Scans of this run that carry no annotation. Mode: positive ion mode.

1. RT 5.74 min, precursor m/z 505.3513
149.1325 | 372
181.0822 | 196
195.1057 | 229
209.1929 | 219
223.0930 | 217
225.1456 | 583
251.1241 | 2142
252.1288 | 585
253.1411 | 352
263.1236 | 229
264.1562 | 155
280.2629 | 3706
281.2637 | 808
297.2904 | 2537
298.2937 | 751
299.2960 | 219
321.2403 | 1610
389.3010 | 205
391.2804 | 2593
392.2904 | 540
447.2548 | 170
502.3804 | 315
503.3680 | 489
503.4462 | 424
505.3505 | 10000

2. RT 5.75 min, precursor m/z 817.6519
407.3135 | 4690
408.3159 | 1216
433.3291 | 10000
434.3345 | 2952
435.3439 | 524

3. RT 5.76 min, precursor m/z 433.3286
149.0582 | 1333
150.1357 | 1171
151.1124 | 1155
167.1481 | 1171
255.1183 | 1230
269.2491 | 3259
271.1150 | 1171
355.2566 | 1289
391.3155 | 1185
393.3011 | 1912
431.1765 | 7305
431.3188 | 1155
433.3282 | 10000

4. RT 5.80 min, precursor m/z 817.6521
405.2985 | 1332
406.3022 | 341
407.3128 | 5254
408.3180 | 926
409.3173 | 244
433.3289 | 10000
434.3343 | 2893
435.3425 | 649
451.3378 | 495
493.3497 | 1213
494.3530 | 269
814.7007 | 398

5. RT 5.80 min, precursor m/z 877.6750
379.2836 | 409
433.3273 | 317
434.3588 | 398
446.3584 | 263
451.3372 | 1401
452.3430 | 295
465.3550 | 5571
466.3589 | 1565
467.3653 | 395
479.3679 | 627
493.3498 | 10000
494.3525 | 3147
495.3552 | 552

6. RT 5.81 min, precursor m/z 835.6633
177.0923 | 357
181.0821 | 707
181.1578 | 381
209.0756 | 412
239.0920 | 353
315.2193 | 357
365.1584 | 540
367.1307 | 388
369.1824 | 408
405.3080 | 420
421.3221 | 765
422.3316 | 797
427.1936 | 478
427.2914 | 466
433.3311 | 1294
434.3275 | 994
451.3401 | 10000
452.3417 | 1456
453.3437 | 462
455.3128 | 820
457.2963 | 1360
465.3566 | 1830
466.3577 | 563
479.3342 | 353
479.3715 | 559
493.3517 | 3711
494.3569 | 598
833.6691 | 412

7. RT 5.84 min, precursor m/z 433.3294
149.0592 | 1356
269.2498 | 4443
430.3340 | 1602
431.3452 | 2451
433.3289 | 10000

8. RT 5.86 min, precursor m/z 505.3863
167.0878 | 280
183.0974 | 265
195.0972 | 227
238.1084 | 278
250.1392 | 380
282.2759 | 265
319.1898 | 237
321.2431 | 1071
322.2535 | 217
345.2775 | 227
443.3528 | 270
445.3299 | 214
502.3812 | 428
503.3654 | 808
503.4553 | 439
505.3869 | 10000

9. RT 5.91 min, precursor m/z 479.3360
149.1319 | 562
153.0886 | 260
163.1463 | 440
169.0473 | 667
179.0698 | 216
179.1068 | 212
181.0862 | 283
181.1603 | 523
199.1673 | 247
240.2322 | 637
243.0754 | 300
265.2543 | 491
268.2630 | 3872
269.2617 | 244
271.2750 | 265
280.2654 | 387
285.2916 | 2375
286.2922 | 207
295.1930 | 194
309.2026 | 1685
310.2074 | 242
333.2796 | 550
334.2758 | 226
349.2354 | 3196
350.2405 | 490
363.2541 | 205
477.3546 | 1508
479.3356 | 10000

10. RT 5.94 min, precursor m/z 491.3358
169.0480 | 3442
170.1526 | 3382
195.1004 | 5252
213.1857 | 2403
251.1222 | 2937
265.1379 | 9437
265.1779 | 5190
267.1569 | 3976
297.2781 | 6378
298.2791 | 2966
335.2151 | 2343
337.2406 | 2343
363.2518 | 10000
433.1919 | 2641
437.3277 | 2492
449.3240 | 5724
450.3257 | 2610
451.3357 | 7177
488.3647 | 9934
488.4198 | 3411
489.3469 | 5219
489.3998 | 2521

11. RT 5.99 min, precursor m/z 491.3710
161.0950 | 558
163.0736 | 714
163.1492 | 679
169.0472 | 580
195.0988 | 544
235.0846 | 608
236.1625 | 714
251.1236 | 1145
269.2486 | 3153
271.2779 | 608
321.1935 | 615
335.2231 | 594
451.3418 | 1428
488.3643 | 1138
488.4099 | 707
489.3656 | 2121
491.3715 | 10000

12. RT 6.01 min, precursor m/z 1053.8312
355.2643 | 1486
356.2657 | 249
373.2747 | 214
413.2667 | 859
414.2712 | 241
653.4745 | 598
654.4797 | 291
655.4901 | 10000
656.4931 | 4375
657.4969 | 1011

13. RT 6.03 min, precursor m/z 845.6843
421.3290 | 4590
422.3336 | 1206
447.3451 | 10000
448.3492 | 2898
449.3580 | 560

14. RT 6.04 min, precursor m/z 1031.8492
245.1528 | 217
337.2520 | 340
355.2634 | 10000
356.2670 | 2646
357.2709 | 323
373.2736 | 1207
374.2780 | 413

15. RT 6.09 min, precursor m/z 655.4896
237.1111 | 179
283.1201 | 171
355.2670 | 446
356.2686 | 285
357.2723 | 349
413.2665 | 7407
414.2705 | 2249
415.2759 | 358
427.2780 | 175
431.2778 | 784
432.2784 | 184
653.4682 | 425
655.4911 | 10000

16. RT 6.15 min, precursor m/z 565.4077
179.0672 | 232
207.0976 | 278
209.0755 | 361
221.1171 | 219
223.0962 | 232
268.2607 | 368
269.1330 | 612
269.2487 | 407
281.1759 | 232
297.1649 | 324
311.1847 | 568
325.1961 | 953
337.1179 | 227
339.2187 | 368
353.2282 | 527
363.2515 | 865
377.2623 | 410
378.2727 | 361
381.2654 | 349
391.2869 | 744
395.2765 | 673
405.2998 | 458
433.3286 | 749
531.4059 | 397
562.3995 | 402
563.3613 | 346
563.4217 | 988
565.4076 | 10000

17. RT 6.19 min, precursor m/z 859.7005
435.3448 | 1168
436.3508 | 359
447.3426 | 2971
448.3759 | 10000
449.3783 | 2954
450.3771 | 586
462.3847 | 206
479.3683 | 1250
480.3708 | 289
857.1816 | 208
858.1760 | 247

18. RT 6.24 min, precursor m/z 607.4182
145.0991 | 93
155.0649 | 86
181.0819 | 80
227.1421 | 81
237.2227 | 158
251.1258 | 3469
252.1281 | 447
265.1400 | 94
269.1369 | 479
270.1398 | 124
319.1993 | 79
337.2522 | 131
355.2621 | 510
365.1942 | 2427
366.1972 | 489
369.2252 | 117
369.2796 | 112
379.2095 | 114
379.2814 | 1538
380.2840 | 444
397.3126 | 135
399.3329 | 108
473.3638 | 83
493.3503 | 3840
494.3528 | 1143
495.3551 | 202
605.4378 | 2052
607.4183 | 10000

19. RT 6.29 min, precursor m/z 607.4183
155.0677 | 85
213.1628 | 83
243.2307 | 173
245.1571 | 150
251.1260 | 2900
252.1299 | 379
253.1293 | 84
265.1411 | 123
269.1364 | 85
355.2652 | 532
356.2707 | 87
365.1940 | 2443
366.1974 | 453
367.2014 | 82
369.2264 | 220
379.2838 | 1746
380.2884 | 312
493.3512 | 3894
494.3519 | 1039
495.3527 | 199
604.5383 | 95
605.4340 | 1144
607.4198 | 10000

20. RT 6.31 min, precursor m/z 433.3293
149.0267 | 243
190.1742 | 183
195.0585 | 540
287.2562 | 450
329.3042 | 264
352.3582 | 176
354.3720 | 392
355.2663 | 443
391.2849 | 225
430.3489 | 253
431.2249 | 195
431.2694 | 236
431.3123 | 301
431.3514 | 619
433.3301 | 10000

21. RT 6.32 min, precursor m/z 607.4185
251.1254 | 2832
252.1286 | 450
355.2635 | 414
365.1937 | 2234
366.1974 | 403
369.2248 | 175
379.2817 | 1460
380.2852 | 289
493.3498 | 3401
494.3543 | 1076
495.3544 | 191
605.4298 | 383
607.4183 | 10000

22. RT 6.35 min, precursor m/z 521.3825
153.1275 | 664
158.0583 | 144
171.1359 | 260
193.0844 | 195
195.1001 | 1212
196.1048 | 197
197.1142 | 247
225.0468 | 163
234.1486 | 270
236.0473 | 154
251.0851 | 132
251.1259 | 1642
253.1403 | 229
265.1400 | 222
267.1524 | 268
279.1552 | 181
281.1724 | 989
282.1791 | 142
299.0618 | 416
359.0320 | 215
363.2487 | 167
407.3153 | 1843
408.3181 | 291
421.3292 | 156
477.3255 | 159
518.3809 | 274
519.3972 | 3286
521.3817 | 10000

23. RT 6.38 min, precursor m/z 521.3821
146.0595 | 224
149.0430 | 417
153.1270 | 1035
158.0603 | 657
171.1372 | 710
195.1000 | 1346
197.1148 | 581
209.0813 | 306
223.0632 | 355
225.0437 | 248
236.0488 | 308
237.1065 | 238
251.1260 | 1133
252.1278 | 273
252.2317 | 285
265.1404 | 552
267.1561 | 447
299.0630 | 710
321.2408 | 312
323.2536 | 279
359.0246 | 277
391.2874 | 304
407.3134 | 1923
408.3112 | 293
518.4023 | 296
519.3705 | 3748
519.4003 | 4316
521.3842 | 10000

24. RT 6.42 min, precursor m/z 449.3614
149.1325 | 677
168.0560 | 454
177.0886 | 494
179.1040 | 471
184.1747 | 724
191.0709 | 448
191.1776 | 879
193.0825 | 534
198.1873 | 1276
209.0827 | 879
209.1902 | 1034
210.1863 | 471
212.2004 | 4038
221.1091 | 488
223.0673 | 684
223.0929 | 569
225.0474 | 592
226.2176 | 1229
240.2321 | 1998
241.1952 | 758
244.2287 | 1115
258.2436 | 546
431.3819 | 597
432.3842 | 460
447.2762 | 1034
447.3452 | 2274
449.3629 | 10000

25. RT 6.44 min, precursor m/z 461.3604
157.1210 | 1307
183.0622 | 1647
197.0799 | 2000
198.1868 | 2861
220.1660 | 1692
223.0628 | 10000
225.0479 | 2554
237.1119 | 1877
255.1237 | 1877
299.0618 | 1769
345.2767 | 1246
355.0735 | 1185
377.3203 | 1370
421.3265 | 3354
458.3545 | 3491
459.3337 | 4292
461.3582 | 6216

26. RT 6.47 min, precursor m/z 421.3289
149.0979 | 284
151.1103 | 278
177.0910 | 284
179.0720 | 328
193.0875 | 515
235.0970 | 237
275.1252 | 356
363.1767 | 412
419.2974 | 422
419.3344 | 256
421.3305 | 10000

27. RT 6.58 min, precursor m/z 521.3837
161.1327 | 1141
177.0951 | 1239
177.1623 | 6127
181.0833 | 1413
195.1747 | 4433
209.1204 | 1325
221.1514 | 1304
225.0497 | 2281
225.1408 | 1174
227.2010 | 3858
235.1283 | 1141
263.2408 | 1162
267.1526 | 2260
281.0533 | 1195
299.0595 | 1413
309.2029 | 3315
323.2187 | 2348
391.2798 | 2685
419.3077 | 4410
420.3133 | 1250
479.3705 | 6344
480.3715 | 2163
518.3743 | 3444
518.4713 | 1467
519.3140 | 1478
519.3638 | 4334
519.4026 | 10000
519.4772 | 1456

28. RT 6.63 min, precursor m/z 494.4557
163.1479 | 242
181.1588 | 204
205.1960 | 246
209.0754 | 201
212.2014 | 244
223.2092 | 267
226.2180 | 376
240.2323 | 10000
241.2344 | 1339
253.2641 | 575
254.2486 | 2212
255.2511 | 304
258.2435 | 309
268.2629 | 1572
269.2655 | 205
271.2744 | 4182
272.2747 | 750
282.2804 | 3081
283.2823 | 432
286.2755 | 573
295.3098 | 253
296.2947 | 4619
297.2981 | 519
299.1964 | 246
300.2881 | 239
313.3204 | 679
491.4263 | 1398
492.4266 | 427

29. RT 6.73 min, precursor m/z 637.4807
159.1145 | 411
211.1460 | 342
213.1640 | 345
227.1437 | 420
245.1494 | 433
251.1279 | 2542
273.1832 | 342
279.1543 | 561
337.2541 | 938
355.2627 | 2793
365.1941 | 1310
366.3786 | 376
369.2233 | 376
383.2399 | 486
393.2266 | 790
394.2244 | 329
395.2448 | 464
397.2570 | 1520
407.3140 | 1414
411.3230 | 906
412.3236 | 483
465.3248 | 351
493.3503 | 630
521.3824 | 2235
522.3824 | 834
523.3913 | 552
634.4525 | 909
635.4511 | 10000

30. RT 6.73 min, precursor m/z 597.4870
149.1350 | 562
153.1249 | 745
157.1191 | 379
167.1404 | 522
181.0781 | 464
201.1639 | 464
210.0850 | 406
215.1759 | 393
253.1039 | 531
269.1350 | 1111
270.1401 | 1375
281.0526 | 393
295.2948 | 379
296.2936 | 942
299.2568 | 821
321.2482 | 415
325.1936 | 518
339.2104 | 433
353.2315 | 2646
354.2330 | 1744
356.2948 | 549
357.1659 | 928
461.3596 | 647
462.3639 | 2079
559.4286 | 375
594.4415 | 7427
595.3505 | 393
595.4510 | 10000

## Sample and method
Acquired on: maXis
Study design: Synthetic mixtures of acyl esters were made by esterification with fatty acids of different chain lengths and analysed by LC-MS/MS to create reference MS/MS spectra. These spectra support reverse metabolomics searches of public data. No biological comparison is designed.
Sample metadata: run type: standard; material: synthetic acyl ester mixture with fatty acid C15:0; method: LC-MS/MS, maXis Q-ToF, positive mode
Data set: Synthetic mixtures of acyl esters
